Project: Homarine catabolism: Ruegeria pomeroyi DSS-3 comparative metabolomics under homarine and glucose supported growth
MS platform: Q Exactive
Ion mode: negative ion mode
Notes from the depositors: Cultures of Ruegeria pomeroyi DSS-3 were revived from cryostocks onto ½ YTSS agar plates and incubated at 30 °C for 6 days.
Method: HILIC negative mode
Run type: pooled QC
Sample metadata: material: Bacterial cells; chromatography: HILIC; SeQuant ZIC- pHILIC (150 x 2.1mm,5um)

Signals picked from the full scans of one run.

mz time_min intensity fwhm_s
93.0082 13.47 1.1e5 7
166.9565 13.47 9.4e4 86
152.0456 13.47 6.6e4 24
108.0555 13.47 6.3e4 19
202.0727 13.47 5.5e4 9
139.0503 13.47 5.1e4 12
119.0239 13.47 4.5e4 12
116.0242 13.47 4.3e4 6
146.0350 13.47 3.8e4 10
294.9037 13.54 6.1e4 56
146.9650 13.54 4.0e4 9
367.0358 13.57 1.8e5 14
66.0085 13.60 6.6e4 6
171.9905 13.62 2.8e5 9
178.9333 13.62 4.2e4 22
200.9856 13.62 3.9e4 13
61.0164 13.64 9.3e4 10
96.9589 13.65 4.1e5 12
259.0225 13.65 1.2e5 17
234.9211 13.65 4.6e4 8
171.1381 13.70 5.4e4 31
210.0589 13.72 2.3e5 18
92.0493 13.72 1.4e5 34
97.0395 13.72 1.0e5 27
80.0105 13.72 9.2e4 63
123.9067 13.72 4.3e4 15
158.0073 13.73 4.1e5 21
141.0004 13.73 1.1e5 27
93.0194 13.73 9.2e4 16
68.0241 13.73 8.0e4 12
61.0263 13.73 7.4e4 40
157.0068 13.73 7.3e4 12
61.0270 13.73 5.3e4 13
69.0081 13.73 4.0e4 14
61.0167 13.75 1.6e5 4
128.0090 13.75 5.8e4 16
61.0077 13.75 4.9e4 22
129.0294 13.77 4.9e4 55
138.0297 13.77 4.4e4 16
215.0737 13.79 2.2e5 41
283.6375 13.80 6.4e4 23
117.0910 13.83 5.3e4 21
74.9925 13.85 1.3e5 86
117.9275 13.85 4.2e4 8
158.9337 13.87 1.4e5 12
224.9060 13.87 6.0e4 13
123.9009 13.88 4.0e4 25
238.8912 13.90 1.2e5 12
358.8409 13.90 9.1e4 7
283.6296 13.90 4.2e4 16
149.0082 13.91 1.8e5 9
95.9748 13.91 1.1e5 5
336.8588 13.93 1.8e5 12
232.8831 13.93 9.8e4 12
260.8734 13.93 6.2e4 10
272.9219 13.93 5.1e4 4
348.9026 13.95 9.6e4 6
456.8090 13.95 8.5e4 7
492.8793 13.95 8.1e4 9
98.9655 13.95 4.5e4 6
87.0075 13.96 9.0e4 28
96.0078 13.96 8.6e4 25
187.0619 13.96 4.5e4 8
175.9362 13.98 1.5e5 9
176.9328 13.98 1.4e5 10
138.0186 13.98 9.9e4 24
113.0345 13.98 7.0e4 9
152.0456 13.98 4.8e4 8
125.0345 14.00 9.6e4 11
156.9260 14.00 6.7e4 8
684.9708 14.01 6.4e4 9
61.0174 14.03 1.1e5 11
528.9503 14.03 9.1e4 12
186.0778 14.05 1.6e5 11
667.0642 14.05 1.3e5 10
146.0714 14.05 1.0e5 8
612.1473 14.05 8.4e4 9
138.9696 14.06 3.9e5 9
171.0668 14.06 2.7e5 25
142.9721 14.06 2.0e5 9
147.0666 14.06 1.7e5 5
409.0009 14.06 1.4e5 14
93.0082 14.06 1.3e5 9
90.0085 14.06 1.3e5 9
119.0239 14.06 1.3e5 7
173.0823 14.06 1.2e5 10
146.0349 14.06 8.1e4 10
134.0713 14.06 7.0e4 9
164.0455 14.06 6.8e4 11
238.9445 14.08 1.2e5 6
61.0007 14.09 4.3e5 26
611.1444 14.09 3.3e5 13
305.0687 14.09 1.8e5 11
97.9787 14.09 1.3e5 7
129.0910 14.09 9.4e4 37
177.0773 14.11 1.3e5 12
84.0079 14.13 1.3e5 12
214.0806 14.15 1.9e5 22
254.8942 14.16 3.7e5 18
205.1592 14.18 1.4e5 29
123.0552 14.19 4.3e5 11
134.0349 14.19 4.3e5 10
124.0505 14.19 4.3e5 6
110.0348 14.19 4.0e5 10
159.0667 14.19 3.9e5 9
133.0508 14.19 3.8e5 10
107.0239 14.19 3.8e5 9
97.0395 14.19 3.7e5 7
95.0239 14.19 3.4e5 13
176.9967 14.19 2.7e5 6
175.0617 14.19 2.5e5 11
149.0460 14.19 2.1e5 12
160.0508 14.19 2.1e5 10
99.0188 14.19 1.9e5 10
189.0775 14.19 1.8e5 16
134.9149 14.19 1.4e5 16
123.9561 14.19 1.2e5 15
113.0346 14.19 1.2e5 8
226.8308 14.21 2.1e5 14
123.9105 14.21 1.6e5 13
88.0028 14.22 4.4e5 25
121.0508 14.22 3.9e5 10
292.8949 14.22 2.9e5 6
90.0085 14.22 2.4e5 6
162.0664 14.22 2.3e5 8
157.1225 14.22 2.0e5 33
117.0181 14.22 1.9e5 16
330.8418 14.22 1.7e5 15
100.9589 14.22 1.6e5 10
111.0189 14.22 1.4e5 11
118.0398 14.24 3.7e5 20
136.9390 14.24 2.6e5 12
97.2067 14.24 2.5e5 7
115.0753 14.24 2.0e5 91
96.7118 14.24 2.0e5 7
314.8643 14.24 1.7e5 11
236.8834 14.26 2.8e5 17
314.8769 14.26 2.4e5 24
101.0595 14.27 1.9e5 22
93.0334 14.27 1.8e5 42
61.0359 14.27 1.6e5 29
152.9166 14.27 1.5e5 18
128.0342 14.29 3.7e5 27
61.1154 14.29 2.8e5 35
137.0346 14.32 8.2e4 9
214.0807 14.35 1.2e5 19
409.0011 14.37 1.4e5 9
528.9498 14.37 1.2e5 7
176.9328 14.39 1.2e5 8
175.9362 14.39 1.2e5 9
264.9426 14.39 1.1e5 5
492.8789 14.39 7.7e4 6
112.0139 14.39 5.0e4 8
456.8085 14.40 6.5e4 7
84.9894 14.40 3.9e4 18
252.9146 14.42 4.0e5 5
336.8589 14.42 1.4e5 10
166.9743 14.42 8.7e4 6
149.0082 14.42 7.7e4 5
348.9026 14.42 7.7e4 4
111.0076 14.42 5.8e4 12
95.9749 14.42 4.9e4 15
98.9478 14.44 2.0e5 116
133.0132 14.44 9.2e4 18
232.8741 14.44 4.6e4 7
90.9701 14.45 3.1e5 16
238.8911 14.45 1.1e5 13
611.1450 14.45 4.6e4 12
89.0133 14.47 5.8e4 9
235.9533 14.47 5.0e4 71
107.0370 14.47 3.9e4 6
260.8734 14.49 7.6e4 16
293.1760 14.50 8.6e4 152
96.9836 14.50 8.5e4 46
184.0621 14.54 3.8e4 9
173.9567 14.55 1.5e5 176
274.8970 14.55 4.2e4 8
224.9060 14.59 7.6e4 45
216.0886 14.59 4.8e4 28
80.9156 14.59 3.9e4 22
213.0736 14.60 1.2e5 7
228.0887 14.60 4.6e4 47
200.0937 14.60 4.5e4 15
191.0933 14.60 4.2e4 75
158.9337 14.62 1.2e5 71
72.0079 14.64 4.1e4 28
134.0713 14.66 8.3e4 12
65.0132 14.67 4.0e5 11
82.0286 14.67 3.6e5 15
122.0348 14.67 2.8e5 5
107.0239 14.67 2.2e5 5
125.0345 14.67 1.5e5 5
90.0085 14.67 1.3e5 4
111.0188 14.67 1.2e5 5
108.0191 14.67 1.2e5 9
69.0082 14.67 1.1e5 8
152.0456 14.67 9.6e4 13
139.0503 14.67 9.2e4 5
67.0289 14.67 8.1e4 61
138.0299 14.67 7.3e4 9
94.0034 14.67 7.1e4 5
189.0399 14.67 6.8e4 13
161.0824 14.67 6.8e4 36
127.0502 14.67 6.8e4 5
135.0302 14.67 6.2e4 17
160.0620 14.67 6.1e4 4
158.0463 14.67 5.8e4 24
173.0084 14.67 4.4e4 14
151.0504 14.67 3.9e4 30
97.9582 14.69 1.4e5 5
156.9957 14.69 1.1e5 4
99.9245 14.69 1.0e5 5
146.0449 14.69 7.1e4 6
228.0695 14.69 6.6e4 19
128.0091 14.69 4.8e4 28
226.8298 14.71 3.8e4 12
96.9762 14.72 2.4e5 16
214.0812 14.72 9.9e4 10
78.9656 14.76 5.4e4 51
192.9100 14.78 5.7e4 87
264.8991 14.78 4.8e4 40
75.0075 14.83 3.7e5 14
178.0614 14.83 3.9e4 20
174.9539 14.84 1.2e5 113
77.9683 14.84 4.6e4 49
175.0240 14.86 1.5e5 9
232.9243 14.86 1.5e5 73
155.9460 14.86 6.9e4 54
66.0085 14.88 1.6e5 15
98.9642 14.88 4.0e4 14
237.1243 14.90 8.0e4 73
115.0025 14.90 4.3e4 44
100.9843 14.91 1.4e5 39
195.9053 14.91 7.9e4 22
239.8710 14.91 6.5e4 25
151.0615 14.93 4.2e4 11
318.8480 14.96 4.2e4 17
75.0075 14.98 3.8e5 21
61.0006 14.98 2.3e5 33
74.9925 14.98 1.4e5 54
162.8925 14.98 5.2e4 28
159.8930 14.98 5.1e4 24
201.0775 14.98 4.8e4 35
90.9701 14.99 3.6e5 27
131.0353 14.99 2.4e5 9
96.9684 14.99 1.4e5 53
135.0665 14.99 4.5e4 34
236.8700 15.01 7.0e4 17
164.0821 15.01 5.8e4 7
234.8718 15.03 9.7e4 25
61.0032 15.03 6.0e4 19
240.8705 15.06 1.7e5 28
89.0133 15.06 5.5e4 4
183.0668 15.06 4.7e4 38
110.0236 15.06 3.8e4 70
96.9762 15.08 2.5e5 16
84.0191 15.08 6.8e4 10
76.9868 15.08 5.8e4 29
76.0027 15.08 5.7e4 7
112.0391 15.08 4.5e4 23
61.0168 15.10 1.1e5 17
238.8699 15.10 1.1e5 26
61.0261 15.11 5.9e4 20
160.8919 15.11 4.4e4 24
96.9762 15.13 2.7e5 6
94.0034 15.13 4.3e4 26
156.8939 15.13 3.8e4 20
237.8709 15.15 1.1e5 25
80.9639 15.16 4.0e5 7
90.9701 15.16 3.5e5 12
166.0535 15.16 1.4e5 232
242.8727 15.16 6.8e4 25
98.9654 15.18 4.0e4 24
160.0507 15.22 7.7e4 21
119.0603 15.22 5.7e4 29
156.0558 15.23 4.0e4 39
61.0167 15.25 1.9e5 7
210.0781 15.27 6.2e4 11
178.0614 15.27 4.5e4 19
90.9701 15.28 4.1e5 8
61.0263 15.30 5.2e4 16
82.9597 15.30 4.5e4 8
68.9945 15.32 4.9e4 29
107.0370 15.32 4.5e4 37
226.8316 15.32 4.2e4 37
112.9844 15.33 2.4e5 13
234.9321 15.33 5.6e4 50
98.0348 15.36 4.3e4 16
89.0132 15.36 4.1e4 30
82.0286 15.38 3.3e5 19
104.0242 15.38 5.6e4 7
135.0302 15.38 5.5e4 3
225.0889 15.38 5.1e4 22
120.0192 15.38 5.0e4 19
179.0567 15.38 4.9e4 15
61.0048 15.38 4.7e4 17
210.0780 15.38 4.3e4 15
200.0937 15.38 4.0e4 22
157.0112 15.38 3.9e4 24
191.0568 15.40 5.0e4 11
310.9019 15.40 4.0e4 16
90.9701 15.46 3.8e5 8
61.0368 15.46 4.4e4 9
104.0242 15.50 5.4e4 11
152.0343 15.50 4.5e4 24
151.0615 15.50 3.9e4 16
102.0548 15.51 8.2e4 98
61.0141 15.51 7.8e4 55
164.0821 15.51 5.2e4 16
174.0777 15.51 3.8e4 17
61.0040 15.53 4.5e4 7
80.9639 15.56 4.2e5 17
108.0385 15.56 6.2e4 30
114.9329 15.56 5.8e4 66
204.0887 15.56 4.5e4 18
158.0463 15.56 4.4e4 23
174.0665 15.56 4.3e4 12
72.9918 15.56 4.1e4 14
201.0775 15.58 5.1e4 14
74.9925 15.61 1.5e5 20
258.8819 15.61 3.9e4 14
156.9956 15.64 3.8e4 44
61.0169 15.67 7.4e4 15
272.8833 15.69 6.7e4 25
112.9844 15.71 2.8e5 22
96.9762 15.71 2.7e5 69
61.0046 15.71 4.2e4 10
157.0109 15.72 4.3e4 7
228.0694 15.72 4.2e4 22
85.0282 15.74 7.1e4 106
61.0368 15.74 5.1e4 10
199.1698 15.74 4.9e4 59
76.9868 15.74 4.8e4 15
101.0344 15.74 4.6e4 65
75.0075 15.75 3.7e5 39
61.0358 15.75 1.2e5 7
84.9894 15.75 4.9e4 23
74.9925 15.77 1.9e5 19
115.0056 15.77 6.1e4 13
90.9701 15.79 4.4e5 10
61.0007 15.82 2.5e5 41
66.0085 15.82 1.6e5 10
135.0665 15.82 5.8e4 13
95.9789 15.84 3.5e5 181
61.0165 15.84 1.1e5 6
129.0546 15.85 4.4e4 71
191.0567 15.87 4.2e4 32
117.9275 15.88 1.3e5 74
78.9578 15.88 5.2e4 231
61.0166 15.90 1.3e5 7
107.0370 15.90 5.0e4 12
178.9332 15.90 4.9e4 24
61.0264 15.90 4.5e4 44
110.0235 15.90 4.0e4 17
98.0347 15.90 4.0e4 19
157.0112 15.92 5.6e4 50
244.9056 15.92 5.3e4 64
210.0781 15.92 5.2e4 22
188.0572 15.93 4.8e4 15
68.9945 15.93 4.6e4 13
193.0724 15.93 4.3e4 14
194.9052 15.95 4.2e5 115
183.0669 15.97 5.0e4 6
194.9392 16.00 1.0e5 40
174.0665 16.00 4.0e4 14
166.9565 16.02 9.3e4 78
61.0268 16.02 5.1e4 22
146.0238 16.03 3.8e4 19
61.0165 16.05 1.6e5 9
226.8295 16.05 4.4e4 52
61.0174 16.07 9.4e4 5
185.0824 16.10 4.7e4 15
149.0459 16.11 1.1e5 8
146.0349 16.11 9.6e4 10
188.9387 16.11 8.0e4 141
200.0936 16.11 5.1e4 32
162.9592 16.13 1.6e5 192
144.9744 16.15 5.9e4 96
178.0613 16.15 5.3e4 9
191.0932 16.16 4.8e4 7
130.0400 16.18 2.1e5 14
190.0727 16.18 9.6e4 22
235.1211 16.18 5.3e4 110
188.0571 16.18 5.1e4 7
174.0665 16.18 4.5e4 14
151.0615 16.18 4.5e4 8
162.0776 16.18 4.3e4 9
193.0723 16.18 4.0e4 15
126.0298 16.18 3.8e4 15
473.2830 16.23 3.8e4 15
209.0086 16.24 1.2e5 10
61.0089 16.24 4.0e4 25
165.0184 16.28 6.4e4 14
81.0445 16.29 4.2e5 5
61.0165 16.29 1.7e5 7
61.0141 16.31 7.2e4 34
78.9656 16.31 4.8e4 57
61.0167 16.32 1.4e5 13
234.9321 16.34 4.4e4 37
75.0075 16.36 3.5e5 14
